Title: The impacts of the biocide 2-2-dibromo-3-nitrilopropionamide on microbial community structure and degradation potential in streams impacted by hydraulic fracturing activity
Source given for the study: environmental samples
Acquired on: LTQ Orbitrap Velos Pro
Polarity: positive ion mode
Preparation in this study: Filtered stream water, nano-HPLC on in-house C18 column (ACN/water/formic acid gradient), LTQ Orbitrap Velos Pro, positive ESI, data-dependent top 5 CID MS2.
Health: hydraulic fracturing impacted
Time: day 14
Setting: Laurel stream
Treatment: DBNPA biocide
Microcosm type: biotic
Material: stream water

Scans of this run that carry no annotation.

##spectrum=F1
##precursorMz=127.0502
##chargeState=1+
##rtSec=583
120.024(185)
110.024(25)
109.102(14)
109.066(14)
109.040(206)
100.039(41)
85.040(10)
84.045(1000)
$$$$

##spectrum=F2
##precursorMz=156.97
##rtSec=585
139.111(16)
139.075(37)
139.039(31)
138.964(1000)
138.034(34)
129.013(21)
126.955(25)
122.972(21)
122.832(11)
120.024(868)
113.964(248)
113.108(23)
113.018(19)
112.976(38)
112.956(19)
109.040(12)
97.064(16)
95.856(13)
94.966(167)
$$$$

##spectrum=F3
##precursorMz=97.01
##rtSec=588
97.008(127)
78.997(1000)
60.986(20)
$$$$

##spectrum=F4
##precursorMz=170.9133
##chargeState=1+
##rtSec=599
170.914(1000)
162.998(22)
161.998(762)
160.019(21)
154.050(926)
153.091(20)
153.024(78)
152.903(140)
152.864(64)
145.019(23)
143.987(679)
143.019(27)
143.003(63)
142.008(30)
141.925(16)
138.034(26)
134.020(44)
134.003(25)
128.070(37)
127.008(104)
126.013(64)
120.024(963)
115.992(56)
106.992(36)
95.935(16)
72.935(18)
56.910(16)
55.057(16)
$$$$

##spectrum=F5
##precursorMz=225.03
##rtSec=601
216.048(155)
215.058(41)
211.055(45)
208.133(40)
207.969(29)
207.149(38)
206.985(368)
206.975(404)
206.917(335)
202.050(82)
199.930(66)
198.981(39)
198.034(40)
198.009(35)
197.015(44)
194.938(48)
181.990(29)
181.919(55)
169.040(36)
153.066(45)
147.044(296)
140.107(113)
138.034(38)
127.050(43)
120.024(1000)
105.033(249)
98.984(96)
98.096(69)
$$$$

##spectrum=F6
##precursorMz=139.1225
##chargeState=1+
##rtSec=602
122.097(17)
121.101(136)
121.028(127)
120.971(37)
120.953(29)
120.024(1000)
111.080(37)
104.043(14)
100.907(16)
97.065(34)
95.085(27)
93.070(26)
85.051(15)
84.948(17)
83.049(23)
82.080(14)
81.070(21)
53.973(15)
$$$$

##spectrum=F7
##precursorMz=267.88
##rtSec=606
264.867(25)
258.993(25)
257.995(48)
250.968(62)
250.041(67)
249.989(247)
249.940(33)
248.985(696)
241.984(31)
241.042(29)
240.987(46)
240.967(238)
240.056(35)
239.984(383)
239.937(34)
224.972(62)
223.973(60)
223.952(56)
222.970(105)
221.973(1000)
196.978(91)
195.955(23)
193.978(164)
188.942(39)
170.072(24)
167.005(23)
138.034(76)
120.024(508)
$$$$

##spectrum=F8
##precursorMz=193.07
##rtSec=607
187.917(17)
178.912(35)
176.045(1000)
166.061(418)
165.077(107)
150.066(255)
150.030(21)
133.040(20)
120.024(194)
$$$$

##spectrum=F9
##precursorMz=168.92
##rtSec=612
165.903(23)
162.083(20)
160.019(252)
158.963(156)
157.845(20)
152.058(33)
151.896(20)
151.123(32)
151.112(23)
151.075(54)
151.051(29)
151.008(29)
142.008(432)
141.066(45)
141.024(148)
140.953(144)
139.953(51)
139.943(24)
138.034(42)
136.063(284)
135.056(28)
132.024(168)
127.039(45)
125.974(511)
123.948(52)
123.080(35)
120.024(1000)
114.013(51)
$$$$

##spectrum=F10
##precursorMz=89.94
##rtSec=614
88.004(940)
80.955(357)
78.999(451)
77.999(1000)
73.077(315)
67.898(335)
56.902(329)
$$$$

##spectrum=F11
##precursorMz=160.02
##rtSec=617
160.019(338)
150.034(146)
142.992(74)
142.086(65)
142.008(486)
141.935(163)
135.023(60)
132.024(274)
131.878(17)
125.968(25)
122.068(19)
122.027(17)
120.024(1000)
117.013(209)
115.979(108)
115.972(27)
114.055(27)
114.013(31)
100.932(35)
97.964(65)
97.961(83)
96.961(45)
78.992(19)
64.053(17)
60.018(20)
$$$$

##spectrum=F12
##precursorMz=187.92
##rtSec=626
187.917(500)
179.032(82)
178.029(130)
170.022(35)
169.906(1000)
169.019(26)
162.017(20)
161.022(118)
161.014(59)
160.019(255)
156.816(12)
153.976(11)
153.044(11)
145.008(91)
144.006(18)
143.003(74)
142.008(13)
134.003(17)
124.956(12)
120.024(478)
118.067(11)
112.839(12)
111.044(16)
108.068(61)
84.924(11)
74.939(14)
$$$$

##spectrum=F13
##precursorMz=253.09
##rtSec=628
244.051(37)
236.067(21)
235.964(25)
235.041(219)
234.912(29)
234.862(11)
227.036(38)
226.041(56)
216.056(92)
211.056(69)
210.088(14)
210.051(1000)
209.025(23)
208.838(16)
208.072(11)
206.974(11)
201.045(11)
198.046(61)
192.035(13)
168.078(11)
157.990(13)
153.066(168)
143.045(18)
120.024(418)
115.050(23)
$$$$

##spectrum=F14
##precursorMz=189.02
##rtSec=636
187.029(21)
180.025(211)
175.040(45)
171.117(26)
171.014(808)
169.019(22)
163.009(222)
162.014(1000)
161.132(33)
160.977(20)
147.117(24)
144.999(232)
144.003(14)
135.999(79)
134.019(20)
122.905(11)
120.024(411)
111.055(15)
108.068(45)
105.031(11)
$$$$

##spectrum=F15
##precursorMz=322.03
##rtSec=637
322.035(32)
313.072(11)
304.024(1000)
303.945(190)
295.062(17)
293.962(14)
279.030(12)
277.929(11)
275.951(68)
275.939(17)
259.918(20)
257.939(29)
249.926(14)
175.002(18)
120.024(47)
$$$$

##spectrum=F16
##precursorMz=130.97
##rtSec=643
130.966(548)
120.024(1000)
112.956(933)
107.930(18)
95.901(19)
92.883(20)
66.885(18)
64.059(19)
54.935(20)
51.919(18)
$$$$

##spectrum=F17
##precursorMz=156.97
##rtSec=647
141.874(22)
139.112(48)
139.076(58)
138.964(1000)
138.034(43)
134.127(23)
132.154(19)
122.972(44)
121.101(28)
120.024(893)
113.964(470)
112.976(57)
111.081(22)
94.966(206)
69.095(20)
52.083(21)
$$$$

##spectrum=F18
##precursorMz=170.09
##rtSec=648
164.828(17)
162.997(25)
160.017(23)
151.896(41)
143.010(27)
142.008(123)
139.028(17)
138.034(26)
129.013(23)
126.013(122)
120.075(14)
120.073(18)
120.024(1000)
119.964(19)
114.017(18)
112.129(17)
110.118(16)
64.082(14)
53.045(18)
$$$$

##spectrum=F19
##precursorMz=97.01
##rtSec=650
97.008(159)
92.993(11)
79.054(15)
78.997(1000)
60.987(26)
$$$$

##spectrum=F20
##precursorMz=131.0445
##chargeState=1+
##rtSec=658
120.024(1000)
117.993(18)
112.956(988)
110.002(20)
100.109(18)
98.000(21)
90.055(21)
73.995(18)
67.068(16)
64.066(18)
60.919(18)
57.986(19)
54.915(15)
$$$$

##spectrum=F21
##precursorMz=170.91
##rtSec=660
162.014(78)
161.998(552)
154.050(562)
153.090(31)
153.066(47)
153.024(131)
152.903(187)
152.863(50)
144.066(25)
144.004(86)
143.987(582)
143.020(70)
143.003(38)
142.008(31)
138.034(26)
134.020(64)
129.958(24)
128.071(342)
127.008(76)
126.055(94)
126.013(62)
120.024(1000)
118.008(24)
115.992(39)
110.060(27)
109.028(42)
106.992(32)
83.049(173)
$$$$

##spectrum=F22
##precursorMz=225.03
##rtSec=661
216.048(75)
215.058(30)
211.056(53)
208.132(26)
207.970(38)
207.149(36)
206.986(204)
206.975(364)
206.929(27)
206.917(48)
198.980(34)
198.034(32)
197.097(25)
197.013(35)
196.133(27)
194.939(23)
181.990(22)
153.066(30)
147.044(337)
141.110(31)
140.107(174)
138.034(35)
127.050(26)
122.096(31)
120.024(1000)
105.033(292)
98.984(36)
98.097(22)
$$$$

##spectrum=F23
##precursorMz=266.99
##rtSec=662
258.003(31)
257.992(12)
250.967(27)
249.980(10)
249.873(14)
248.985(1000)
242.000(12)
240.980(324)
239.993(124)
239.984(146)
238.930(21)
223.990(38)
222.969(489)
221.974(231)
220.919(14)
213.969(11)
196.979(27)
167.964(23)
158.963(14)
138.034(13)
120.024(307)
$$$$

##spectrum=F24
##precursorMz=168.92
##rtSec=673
162.008(15)
160.018(86)
158.963(108)
158.010(16)
152.058(21)
151.076(53)
150.915(26)
150.066(15)
142.008(132)
141.066(18)
141.024(64)
140.953(140)
139.953(46)
138.034(28)
136.063(212)
135.055(29)
132.023(65)
127.039(34)
126.977(20)
126.055(17)
125.974(616)
123.948(35)
123.080(29)
120.024(1000)
118.156(14)
110.956(15)
$$$$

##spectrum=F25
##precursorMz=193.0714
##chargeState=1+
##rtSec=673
187.917(39)
178.912(56)
176.046(1000)
175.919(20)
175.148(10)
170.914(15)
166.061(372)
165.077(102)
150.066(273)
150.030(21)
133.040(24)
120.024(282)
113.964(11)
$$$$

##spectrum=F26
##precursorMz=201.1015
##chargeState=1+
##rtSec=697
191.924(104)
189.844(17)
184.076(90)
183.982(24)
182.964(19)
177.956(20)
173.029(22)
173.014(62)
170.998(39)
159.946(56)
159.117(36)
155.003(84)
151.858(22)
146.961(20)
125.905(16)
120.024(991)
115.874(16)
113.964(21)
108.044(1000)
103.141(17)
82.944(24)
76.957(17)
67.011(16)
62.036(17)
60.994(18)
57.072(15)
$$$$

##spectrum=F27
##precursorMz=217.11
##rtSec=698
199.096(468)
199.018(22)
198.930(92)
173.081(451)
155.070(1000)
138.945(17)
136.947(19)
135.055(18)
129.055(16)
120.024(198)
111.080(42)
111.044(61)
83.085(20)
$$$$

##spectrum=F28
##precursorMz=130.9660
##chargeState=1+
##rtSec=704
130.967(314)
120.024(1000)
112.956(608)
89.940(17)
86.018(22)
$$$$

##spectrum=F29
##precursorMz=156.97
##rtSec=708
139.123(13)
139.076(11)
138.964(1000)
138.034(28)
129.013(14)
126.955(12)
122.972(13)
120.024(707)
113.964(44)
113.108(12)
113.018(25)
112.976(13)
94.966(74)
$$$$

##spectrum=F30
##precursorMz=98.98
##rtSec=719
81.070(84)
80.993(1000)
74.051(26)
72.045(39)
71.049(60)
69.017(23)
$$$$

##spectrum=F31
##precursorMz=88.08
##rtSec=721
76.939(17)
75.069(16)
71.049(166)
70.065(1000)
60.961(17)
57.058(16)
52.897(13)
$$$$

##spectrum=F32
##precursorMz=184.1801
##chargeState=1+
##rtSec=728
169.056(12)
167.155(334)
167.119(13)
167.077(11)
166.959(42)
139.123(1000)
126.128(170)
120.024(88)
106.037(21)
105.034(36)
98.097(259)
96.081(263)
$$$$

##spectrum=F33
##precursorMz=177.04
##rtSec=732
159.071(504)
159.035(1000)
149.023(11)
120.024(150)
$$$$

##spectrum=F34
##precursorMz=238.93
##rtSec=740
238.930(908)
230.943(33)
228.022(16)
222.123(30)
221.945(51)
221.925(46)
221.103(68)
220.990(31)
220.956(29)
220.948(13)
220.919(1000)
219.945(14)
215.912(51)
212.932(37)
197.901(124)
195.946(12)
194.938(20)
194.922(41)
185.200(11)
177.045(13)
159.035(16)
140.953(11)
138.034(19)
133.086(11)
120.024(334)
$$$$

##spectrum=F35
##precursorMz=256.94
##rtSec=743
246.937(112)
239.985(680)
239.037(52)
238.980(38)
238.920(16)
238.910(38)
230.942(65)
229.053(1000)
229.017(579)
228.927(62)
212.932(42)
211.042(704)
211.006(508)
120.024(126)
$$$$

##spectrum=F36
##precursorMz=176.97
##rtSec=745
159.116(33)
159.071(1000)
159.035(448)
158.951(45)
150.976(29)
149.039(31)
149.023(51)
145.838(11)
137.048(11)
135.116(15)
133.008(18)
132.966(26)
121.101(20)
120.024(616)
104.141(11)
99.133(10)
91.955(11)
56.009(11)
$$$$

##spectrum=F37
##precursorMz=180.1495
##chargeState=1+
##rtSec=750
177.985(10)
163.123(844)
163.087(31)
159.975(30)
156.974(44)
139.123(147)
138.964(46)
137.107(1000)
122.096(86)
120.024(158)
113.071(25)
111.092(21)
109.076(41)
$$$$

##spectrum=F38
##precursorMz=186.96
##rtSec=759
186.958(900)
179.962(19)
176.974(78)
169.171(25)
168.948(1000)
168.922(202)
160.019(32)
159.070(25)
159.023(39)
158.963(327)
157.979(59)
144.048(18)
143.047(21)
140.988(40)
140.953(44)
139.968(23)
138.035(30)
120.024(852)
111.962(18)
105.974(18)
51.046(15)
$$$$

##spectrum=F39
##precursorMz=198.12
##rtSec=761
185.901(19)
181.918(24)
181.134(15)
181.097(1000)
180.150(964)
180.113(53)
171.922(36)
171.113(21)
169.930(30)
164.071(27)
163.087(14)
158.963(22)
156.077(217)
155.118(225)
155.082(21)
154.134(53)
153.911(22)
153.102(51)
140.953(29)
139.123(12)
138.091(10)
137.107(16)
122.096(31)
120.024(107)
111.092(107)
$$$$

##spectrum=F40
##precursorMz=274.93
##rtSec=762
274.932(1000)
258.024(131)
256.990(176)
256.922(672)
256.006(57)
246.938(10)
232.044(23)
229.993(25)
215.018(19)
195.123(9)
194.966(9)
165.002(15)
139.110(38)
138.103(99)
120.024(158)
$$$$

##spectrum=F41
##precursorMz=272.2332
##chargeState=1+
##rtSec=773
254.988(419)
253.946(90)
253.885(83)
252.973(117)
244.938(53)
229.053(275)
228.069(105)
226.928(247)
211.042(129)
192.958(46)
169.091(47)
158.844(47)
150.810(50)
138.034(63)
137.139(62)
129.849(44)
120.051(45)
120.024(1000)
110.049(47)
97.935(45)
89.064(48)
$$$$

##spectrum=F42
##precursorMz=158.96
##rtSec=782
158.963(870)
148.954(28)
148.018(38)
142.122(56)
142.045(93)
141.111(92)
140.953(1000)
140.107(314)
120.024(302)
118.113(27)
116.977(35)
116.107(42)
115.095(64)
114.091(177)
114.050(48)
113.060(42)
111.883(26)
106.992(65)
96.961(88)
88.066(26)
88.041(27)
75.893(25)
$$$$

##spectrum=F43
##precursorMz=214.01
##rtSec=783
204.969(59)
204.021(107)
203.248(27)
197.092(56)
196.133(34)
196.107(29)
196.031(78)
195.959(29)
195.945(23)
186.958(897)
186.011(540)
182.938(23)
169.170(33)
168.948(1000)
158.963(66)
158.026(45)
157.980(44)
157.014(23)
143.118(37)
127.018(23)
120.024(222)
114.060(24)
108.995(24)
106.034(24)
100.112(59)
100.051(24)
87.930(24)
55.961(25)
$$$$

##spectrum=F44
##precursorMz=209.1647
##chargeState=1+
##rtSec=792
209.165(35)
192.138(88)
191.155(13)
166.159(16)
139.087(1000)
127.087(666)
122.060(26)
120.024(41)
110.060(100)
100.112(859)
98.097(26)
96.081(46)
84.081(32)
83.085(49)
82.065(21)
$$$$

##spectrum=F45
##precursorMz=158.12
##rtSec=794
141.091(33)
140.953(49)
140.107(1000)
130.045(43)
125.947(23)
125.089(19)
120.024(188)
117.967(19)
116.976(136)
114.091(877)
114.049(65)
113.060(83)
112.112(28)
106.992(235)
57.973(20)
$$$$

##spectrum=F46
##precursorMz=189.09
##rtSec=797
184.880(39)
171.059(34)
153.848(36)
145.042(1000)
145.006(131)
141.904(38)
120.024(290)
106.958(36)
99.053(39)
95.929(37)
88.120(34)
55.014(37)
$$$$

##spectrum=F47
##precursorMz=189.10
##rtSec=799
161.795(37)
149.949(40)
148.909(70)
145.042(1000)
145.006(151)
135.909(41)
130.163(37)
120.024(489)
107.114(40)
74.939(36)
70.901(38)
68.903(42)
51.898(39)
$$$$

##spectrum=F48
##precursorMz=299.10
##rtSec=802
295.239(22)
284.055(17)
281.885(39)
281.005(19)
280.886(1000)
255.187(15)
220.919(18)
214.108(16)
185.044(16)
178.107(18)
168.042(19)
147.823(18)
132.897(14)
120.024(150)
70.015(16)
$$$$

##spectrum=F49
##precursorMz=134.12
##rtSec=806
120.024(234)
117.032(32)
116.107(1000)
115.910(30)
106.992(35)
106.044(37)
106.008(285)
90.049(56)
86.920(31)
86.116(28)
72.081(357)
56.041(30)
$$$$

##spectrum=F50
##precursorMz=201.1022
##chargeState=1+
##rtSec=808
191.077(21)
184.076(127)
172.100(22)
140.111(17)
129.110(18)
120.024(132)
108.044(1000)
94.065(24)
87.929(20)
77.990(14)
$$$$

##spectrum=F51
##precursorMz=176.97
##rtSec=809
160.076(51)
159.071(1000)
159.035(68)
152.094(35)
138.017(36)
137.127(34)
135.020(45)
132.966(36)
131.143(33)
120.024(258)
107.031(35)
83.060(33)
78.923(34)
62.052(36)
$$$$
